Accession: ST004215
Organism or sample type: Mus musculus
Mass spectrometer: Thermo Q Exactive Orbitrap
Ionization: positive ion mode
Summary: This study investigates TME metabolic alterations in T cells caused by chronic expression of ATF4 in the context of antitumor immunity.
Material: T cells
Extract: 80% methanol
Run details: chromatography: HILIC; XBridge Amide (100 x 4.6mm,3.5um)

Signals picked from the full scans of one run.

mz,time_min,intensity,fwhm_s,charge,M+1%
195.149,10.55,1.8e4,27,-,-
126.022,10.58,1.8e5,10,-,-
101.071,10.58,1.1e5,89,-,-
178.008,10.58,9.5e4,15,-,-
147.084,10.58,6.7e4,44,-,-
207.014,10.58,4.8e4,10,-,-
209.956,10.58,4.7e4,15,-,-
198.087,10.58,4.6e4,86,-,-
202.180,10.58,4.1e4,103,-,-
175.071,10.58,3.5e4,14,-,-
166.080,10.58,3.4e4,15,-,-
289.186,10.58,3.0e4,44,-,-
257.149,10.58,2.4e4,49,-,-
190.118,10.58,1.9e4,15,-,-
434.312,10.61,1.7e5,24,-,-
316.162,10.61,7.2e4,17,-,-
118.083,10.61,6.6e4,19,-,-
252.144,10.61,4.5e4,15,-,-
515.212,10.61,3.6e4,10,-,-
451.084,10.61,3.3e4,8,-,-
134.039,10.61,2.7e4,12,-,-
167.048,10.61,2.7e4,51,-,-
349.001,10.61,2.6e4,10,-,-
205.097,10.64,3.6e4,68,-,-
560.078,10.66,5.0e5,15,1,21
435.111,10.66,4.4e4,10,-,-
130.065,10.66,4.0e4,103,-,-
242.175,10.66,2.2e4,51,-,-
113.034,10.66,2.2e4,47,-,-
385.128,10.69,2.6e5,15,1,13
88.039,10.69,2.0e5,17,-,-
133.055,10.69,1.4e5,12,-,-
148.097,10.69,1.3e5,20,-,-
582.060,10.69,9.1e4,12,-,-
118.091,10.69,7.1e4,111,-,-
348.017,10.69,6.3e4,10,-,-
132.077,10.69,5.3e4,20,-,-
363.991,10.69,3.8e4,12,-,-
165.988,10.69,3.0e4,15,-,-
214.118,10.69,2.7e4,42,-,-
